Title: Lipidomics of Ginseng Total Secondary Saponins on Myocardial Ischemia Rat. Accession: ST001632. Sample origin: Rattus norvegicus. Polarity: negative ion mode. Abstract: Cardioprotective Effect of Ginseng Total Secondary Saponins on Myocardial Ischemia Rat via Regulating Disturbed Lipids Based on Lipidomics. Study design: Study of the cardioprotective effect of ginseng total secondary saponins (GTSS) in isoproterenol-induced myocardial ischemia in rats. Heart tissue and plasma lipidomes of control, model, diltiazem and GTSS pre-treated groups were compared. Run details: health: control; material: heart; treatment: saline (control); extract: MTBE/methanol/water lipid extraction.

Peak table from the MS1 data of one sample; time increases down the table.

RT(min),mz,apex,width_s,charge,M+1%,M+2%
13.72,718.635,8.4e3,6,1,51,-
13.72,1052.770,5.5e3,9,1,56,-
13.72,700.605,4.3e3,6,-,-,-
13.72,1026.755,3.3e3,13,1,69,-
13.74,856.688,8.7e3,8,-,-,-
13.74,1032.758,8.7e3,6,1,44,-
13.74,1007.733,4.6e3,5,1,63,-
13.76,826.633,1.0e4,8,1,49,-
13.76,771.638,9.2e3,7,1,48,-
13.76,894.620,4.2e3,9,-,-,-
13.76,719.619,3.1e3,8,-,-,-
13.76,868.605,2.8e3,9,-,-,-
13.76,714.509,1.4e3,13,-,-,-
13.78,967.702,4.4e3,7,1,68,-
13.78,749.524,2.6e3,26,-,-,-
13.78,746.647,2.2e3,9,-,-,-
13.79,993.717,2.4e3,8,-,-,-
13.79,833.611,1.9e3,10,-,-,-
13.79,853.652,6.5e2,5,-,-,-
13.81,600.390,4.2e3,17,-,-,-
13.81,668.619,2.5e3,4,-,-,-
13.81,810.528,1.6e3,9,-,-,-
13.83,716.474,7.6e3,38,-,-,-
13.83,1009.682,7.3e3,8,1,74,-
13.83,861.711,5.3e3,5,1,68,-
13.83,791.491,5.2e3,17,1,44,-
13.83,957.669,3.2e3,8,-,-,-
13.83,792.557,1.5e3,8,-,-,-
13.83,792.542,1.2e3,12,-,-,-
13.85,712.646,5.4e3,8,1,46,-
13.85,436.853,3.1e3,8,-,-,-
13.85,627.409,2.0e3,19,-,-,-
13.85,778.561,1.5e3,17,-,-,-
13.87,736.480,2.2e3,19,-,-,-
13.87,826.539,1.3e3,9,-,-,-
13.89,710.630,5.4e3,9,-,-,-
13.89,724.646,3.9e3,5,-,-,-
13.89,928.797,3.4e3,5,-,-,-
13.89,734.611,2.4e3,4,-,-,-
13.89,828.580,1.7e3,11,-,-,-
13.89,740.524,1.4e3,28,-,-,-
13.89,853.505,1.1e3,13,-,-,-
13.90,1002.755,5.9e3,7,1,52,-
13.90,706.616,5.5e3,8,1,43,-
13.90,688.605,5.5e3,7,1,39,-
13.90,814.633,4.6e3,7,-,-,-
13.90,713.573,3.3e3,9,-,-,-
13.90,723.625,2.6e3,5,-,-,-
13.90,958.672,2.3e3,8,-,-,-
13.90,418.293,1.2e3,17,-,-,-
13.92,890.686,5.5e3,7,-,-,-
13.92,805.410,4.3e3,15,-,-,-
13.94,1028.771,9.0e3,15,1,78,32
13.94,916.702,6.4e3,9,1,60,-
13.94,952.737,2.9e3,9,-,-,-
13.96,854.578,5.7e3,19,-,-,-
13.98,1054.786,6.5e3,5,1,79,-
13.98,717.477,1.7e3,34,-,-,-
13.99,1004.770,3.2e3,4,-,-,-
13.99,805.580,2.1e3,28,-,-,-
13.99,966.659,1.6e3,11,-,-,-
13.99,837.563,1.0e3,17,-,-,-
14.01,1035.765,2.2e3,7,-,-,-
14.01,969.718,2.1e3,7,-,-,-
14.03,694.618,2.3e3,9,-,-,-
14.03,1078.737,1.6e3,8,-,-,-
14.05,885.467,2.8e3,25,-,-,-
14.07,836.566,1.6e3,20,-,-,-
14.07,695.679,1.2e3,7,-,-,-
14.09,793.615,9.3e3,5,1,72,-
14.09,830.611,7.3e3,7,1,45,-
14.09,1023.699,4.3e3,5,-,-,-
14.09,778.597,3.4e3,7,-,-,-
14.09,815.506,3.3e3,20,-,-,-
14.09,964.625,3.2e3,5,-,-,-
14.09,752.594,2.8e3,4,-,-,-
14.09,852.499,2.3e3,11,-,-,-
14.10,733.646,7.3e3,9,1,54,-
14.10,896.637,6.2e3,7,-,-,-
14.10,720.632,4.2e3,9,-,-,-
14.10,846.585,4.0e3,3,-,-,-
14.10,702.620,3.2e3,9,-,-,-
14.10,923.584,2.4e3,5,-,-,-
14.10,895.552,1.1e3,21,-,-,-
14.12,743.543,1.7e3,23,-,-,-
14.16,878.592,1.4e3,11,-,-,-
14.18,764.524,1.7e3,27,-,-,-
14.21,1030.787,3.9e3,13,1,69,-
14.21,851.564,1.6e3,17,-,-,-
14.23,696.652,3.3e3,7,-,-,-
14.23,966.664,2.2e3,9,-,-,-
14.23,718.531,1.7e3,12,-,-,-
14.25,832.610,2.2e3,9,-,-,-
14.27,954.755,1.1e4,8,1,77,22
14.27,1004.772,6.4e3,14,1,61,-
14.27,725.642,5.3e3,5,-,-,-
14.27,698.623,5.0e3,7,-,-,-
14.27,776.639,3.4e3,7,-,-,-
14.29,1056.804,2.7e3,5,-,-,-
14.30,852.578,1.8e3,22,-,-,-
14.30,714.508,1.2e3,15,-,-,-
14.32,1048.759,2.5e3,4,-,-,-
14.34,1006.787,2.6e3,14,-,-,-
14.34,885.551,2.2e3,25,-,-,-
14.34,738.508,2.2e3,9,-,-,-
14.36,1011.766,5.4e3,8,1,66,-
14.38,854.578,5.7e3,31,-,-,-
14.38,830.563,1.2e3,14,-,-,-
14.45,802.561,5.2e3,70,-,-,-
14.45,856.598,1.8e3,19,-,-,-
14.45,806.414,1.7e3,17,-,-,-
14.45,898.580,1.6e3,14,-,-,-
14.47,894.548,2.5e3,42,-,-,-
14.47,905.580,1.2e3,16,-,-,-
14.49,736.481,2.2e3,32,-,-,-
14.52,722.667,9.0e3,8,1,46,-
14.54,790.582,1.6e3,39,-,-,-
14.58,940.647,1.6e3,16,-,-,-
14.58,785.515,1.4e3,16,-,-,-
14.60,810.528,1.5e3,9,-,-,-
14.61,918.495,2.0e3,15,-,-,-
14.65,878.592,1.5e3,33,-,-,-
14.67,969.756,6.8e3,9,1,50,-
14.67,804.577,3.0e3,31,-,-,-
14.67,1032.802,2.7e3,10,-,-,-
14.72,1013.782,3.4e3,5,-,-,-
14.72,995.771,2.1e3,7,-,-,-
14.72,923.507,2.0e3,7,-,-,-
14.74,990.569,1.8e3,5,-,-,-
14.76,678.500,1.8e3,8,-,-,-
14.83,855.579,2.2e3,23,-,-,-
14.89,805.579,1.4e3,30,-,-,-
14.92,836.563,1.6e3,7,-,-,-
15.00,803.563,1.8e3,13,-,-,-
15.03,724.481,5.6e3,8,-,-,-
15.03,806.412,2.6e3,17,-,-,-
15.03,885.549,2.1e3,8,-,-,-
15.03,790.580,1.5e3,24,-,-,-
15.05,966.661,3.7e3,16,-,-,-
15.05,875.597,3.5e3,17,-,-,-
15.05,762.513,3.3e3,20,-,-,-
15.05,627.408,2.7e3,5,-,-,-
15.05,830.561,1.9e3,16,-,-,-
15.07,849.563,3.3e3,9,-,-,-
15.07,413.278,2.6e3,16,-,-,-
15.09,826.535,1.3e3,9,-,-,-
15.11,967.664,2.7e3,15,-,-,-
15.11,717.476,2.3e3,15,-,-,-
15.11,426.788,1.8e3,5,-,-,-
15.12,939.641,7.4e3,17,1,51,-
15.12,919.494,2.1e3,10,-,-,-
15.18,723.477,8.0e3,17,2,90,-
15.20,600.389,3.9e3,19,-,-,-
15.20,904.573,3.4e3,23,1,65,-
15.20,763.514,1.5e3,12,-,-,-
15.20,835.529,9.6e2,7,-,-,-
15.22,716.473,8.2e3,34,-,-,-
15.22,736.479,4.6e3,20,1,50,-
15.22,918.493,3.0e3,15,-,-,-
15.22,792.493,2.6e3,11,-,-,-
15.23,805.408,6.6e3,20,-,-,-
15.23,941.638,2.7e3,16,-,-,-
15.23,837.478,1.5e3,14,-,-,-
15.40,894.548,2.3e3,8,-,-,-
15.42,858.527,2.0e3,13,-,-,-
15.42,852.498,1.6e3,13,-,-,-
15.49,828.569,2.7e3,26,-,-,-
15.51,600.390,4.2e3,23,-,-,-
15.51,790.580,1.5e3,11,-,-,-
15.53,828.554,1.0e4,21,-,-,-
15.54,805.578,1.6e3,15,-,-,-
15.56,966.662,3.0e3,16,-,-,-
15.56,792.493,2.5e3,13,-,-,-
15.58,940.645,2.4e3,16,-,-,-
15.62,805.409,4.4e3,20,1,54,-
15.63,918.495,2.2e3,14,-,-,-
15.63,849.565,2.1e3,15,-,-,-
15.63,610.419,9.2e2,8,-,-,-
15.69,716.474,6.2e3,24,1,29,-
15.69,939.642,5.3e3,20,-,-,-
15.69,875.598,2.4e3,16,-,-,-
15.69,941.638,1.5e3,15,-,-,-
15.73,736.480,4.0e3,20,1,49,-
15.74,854.578,8.1e3,21,1,25,-
15.74,757.422,1.7e3,9,-,-,-
15.76,829.558,5.4e3,21,1,31,-
15.76,838.594,4.1e3,9,-,-,-
15.76,762.514,3.7e3,11,-,-,-
15.76,627.408,1.9e3,22,-,-,-
15.84,803.563,2.1e3,10,-,-,-
15.84,785.515,1.2e3,4,-,-,-
15.85,815.506,2.0e3,23,-,-,-
15.87,855.596,4.1e3,46,1,24,-
15.89,850.560,1.5e3,16,-,-,-
15.91,858.527,2.3e3,16,-,-,-
15.93,784.511,3.5e3,13,-,-,-
15.93,898.580,1.4e3,19,-,-,-
15.94,852.499,1.7e3,15,-,-,-
15.96,885.466,1.9e3,20,-,-,-
16.00,923.584,1.7e3,16,-,-,-
16.04,610.419,1.5e3,11,-,-,-
16.16,736.480,3.3e3,28,-,-,-
16.16,855.580,1.7e3,13,-,-,-
16.18,791.490,4.0e3,23,1,59,-
16.18,742.499,2.5e3,25,-,-,-
16.20,716.474,5.3e3,26,-,-,-
16.20,894.548,2.0e3,24,-,-,-
16.22,854.579,5.3e3,21,-,-,-
16.22,832.779,2.2e3,9,-,-,-
16.24,762.514,2.6e3,17,-,-,-
16.24,723.980,2.0e3,13,-,-,-
16.27,741.496,9.8e3,24,-,-,-
16.27,940.647,2.2e3,16,-,-,-
16.27,966.662,2.1e3,10,-,-,-
16.27,918.496,1.6e3,8,-,-,-
16.31,828.554,7.4e3,25,1,62,-
16.31,723.478,1.5e3,17,-,-,-
16.33,805.409,4.3e3,21,1,34,-
16.35,864.489,2.0e3,10,-,-,-
16.36,939.643,3.6e3,27,-,-,-
16.36,828.570,1.8e3,25,-,-,-
16.38,600.390,3.6e3,30,-,-,-
16.45,905.580,1.1e3,12,-,-,-
16.49,418.293,8.9e2,10,-,-,-
16.51,858.528,1.9e3,10,-,-,-
16.51,834.527,1.6e3,9,-,-,-
16.53,885.468,2.5e3,7,-,-,-
16.53,852.500,2.3e3,7,-,-,-
16.53,815.506,1.8e3,21,-,-,-
16.56,803.565,8.3e2,5,-,-,-
16.60,850.561,1.6e3,13,-,-,-
16.71,875.598,1.3e3,10,-,-,-
16.76,600.391,2.8e3,43,-,-,-
16.78,829.559,3.4e3,33,-,-,-
16.80,742.500,2.0e3,27,-,-,-
16.82,802.561,2.2e3,11,-,-,-
16.82,413.278,1.0e3,17,-,-,-
16.84,828.570,1.9e3,20,-,-,-
16.84,831.596,1.5e3,7,-,-,-
16.86,762.515,2.0e3,23,-,-,-
16.89,834.527,1.8e3,22,-,-,-
16.95,723.477,1.1e3,14,-,-,-
16.98,791.490,3.7e3,34,-,-,-
17.00,855.583,1.9e3,11,-,-,-
17.02,784.511,2.3e3,27,-,-,-
17.04,790.582,1.2e3,7,-,-,-
17.06,864.488,1.8e3,10,-,-,-
17.07,418.293,1.0e3,11,-,-,-
17.20,748.522,1.7e3,42,-,-,-
17.24,767.542,2.0e3,5,-,-,-
17.42,804.577,1.5e3,10,-,-,-
17.49,849.566,1.6e3,14,-,-,-
17.55,918.495,1.7e3,26,-,-,-
17.57,792.495,1.7e3,15,-,-,-
17.57,791.543,1.5e3,10,-,-,-
17.58,828.555,8.5e3,92,1,40,-
17.62,802.561,2.2e3,10,-,-,-
17.62,804.577,1.5e3,16,-,-,-
17.66,894.549,1.1e3,8,-,-,-
17.68,828.571,1.9e3,14,-,-,-
17.68,940.647,1.8e3,24,-,-,-
17.71,966.664,2.0e3,7,-,-,-
17.73,855.582,2.1e3,16,-,-,-
17.73,742.539,1.8e3,25,-,-,-
17.73,806.414,1.5e3,12,-,-,-
17.80,849.565,1.4e3,11,-,-,-
17.84,627.410,1.1e3,8,-,-,-
17.86,905.579,2.1e3,27,-,-,-
17.86,784.511,1.5e3,8,-,-,-
17.86,418.293,1.4e3,13,-,-,-
17.89,922.581,1.4e3,8,-,-,-
18.02,767.543,1.4e3,8,-,-,-
18.04,418.293,8.5e2,7,-,-,-
18.06,748.520,1.4e3,16,-,-,-
18.24,830.561,1.3e3,4,-,-,-
18.28,792.494,1.5e3,14,-,-,-
18.28,418.294,6.9e2,4,-,-,-
18.33,940.648,2.1e3,38,-,-,-
18.35,905.579,1.7e3,5,-,-,-
18.37,723.477,9.0e2,16,-,-,-
18.39,713.457,8.4e2,10,-,-,-
18.42,916.871,1.8e3,4,-,-,-
18.42,762.515,1.6e3,37,-,-,-
18.48,939.644,4.2e3,25,-,-,-
18.48,966.664,1.9e3,14,-,-,-
18.50,742.500,2.1e3,24,-,-,-
18.50,418.293,1.4e3,14,-,-,-
18.55,742.538,1.2e3,10,-,-,-
18.60,905.578,1.6e3,17,-,-,-
18.73,836.560,9.6e2,9,-,-,-
18.90,849.565,1.1e3,11,-,-,-
18.91,747.518,1.7e3,11,-,-,-
19.06,905.579,2.4e3,17,-,-,-
19.17,805.410,4.5e3,37,-,-,-
19.22,940.648,2.3e3,16,-,-,-
19.24,855.583,1.1e3,20,-,-,-
19.32,792.494,1.7e3,8,-,-,-
19.35,742.499,2.1e3,16,-,-,-
19.37,418.293,1.2e3,14,-,-,-
19.41,766.540,1.8e3,9,-,-,-
19.46,790.540,1.7e3,14,-,-,-
19.48,854.596,2.0e3,33,-,-,-
19.50,836.564,1.1e3,9,-,-,-
19.57,766.540,1.9e3,21,-,-,-
19.57,941.641,1.4e3,7,-,-,-
19.64,966.664,2.0e3,9,-,-,-
19.72,829.558,3.6e3,12,-,-,-
19.79,918.495,1.4e3,9,-,-,-
19.81,736.480,3.1e3,19,-,-,-
19.81,940.648,2.6e3,14,-,-,-
19.81,863.485,1.8e3,12,-,-,-
19.92,828.570,1.6e3,20,-,-,-
19.92,413.279,8.0e2,11,-,-,-
20.01,792.494,1.6e3,23,-,-,-
20.12,905.578,2.3e3,13,-,-,-
20.17,418.293,1.2e3,15,-,-,-
20.34,863.486,1.4e3,14,-,-,-
20.41,600.391,1.9e3,15,-,-,-
20.43,742.499,2.0e3,12,-,-,-
20.43,610.420,1.4e3,7,-,-,-
20.55,966.664,1.7e3,52,-,-,-
20.63,610.420,9.1e2,7,-,-,-
20.65,806.414,1.7e3,5,-,-,-
20.68,863.486,1.2e3,12,-,-,-
20.74,600.391,1.8e3,7,-,-,-
20.76,742.501,9.5e2,7,-,-,-
20.77,918.495,1.3e3,9,-,-,-
20.79,418.293,1.2e3,12,-,-,-
21.01,849.565,1.6e3,27,-,-,-
21.05,966.663,1.5e3,16,-,-,-
21.10,905.579,1.5e3,16,-,-,-
21.21,736.481,2.7e3,39,-,-,-
21.23,806.414,1.9e3,8,-,-,-
21.27,418.293,1.1e3,12,-,-,-
21.32,940.647,2.4e3,28,-,-,-
21.32,828.571,1.6e3,17,-,-,-
21.34,863.485,2.2e3,10,-,-,-
21.47,600.390,1.3e3,13,-,-,-
21.74,828.570,1.4e3,30,-,-,-
21.76,855.584,1.5e3,9,-,-,-
21.78,905.580,1.6e3,11,-,-,-
21.94,677.497,2.3e3,14,-,-,-
22.01,805.410,3.6e3,25,-,-,-
22.19,600.390,2.0e3,25,-,-,-
22.34,792.494,1.2e3,10,-,-,-
22.36,742.499,1.6e3,8,-,-,-
22.49,806.415,1.7e3,7,-,-,-
22.58,828.570,1.3e3,19,-,-,-
22.70,742.500,1.5e3,14,-,-,-
22.80,828.570,1.7e3,15,-,-,-
22.81,849.565,1.4e3,10,-,-,-
22.85,600.391,1.3e3,24,-,-,-
22.94,940.647,2.0e3,36,-,-,-
23.07,849.565,1.8e3,10,-,-,-
23.25,790.582,1.3e3,10,-,-,-
23.42,600.391,1.9e3,9,-,-,-
23.42,418.293,1.4e3,11,-,-,-
23.42,918.496,1.2e3,8,-,-,-
23.45,836.565,1.2e3,7,-,-,-
23.58,418.294,1.0e3,8,-,-,-
23.60,725.509,2.6e3,34,-,-,-
23.67,918.496,1.8e3,12,-,-,-
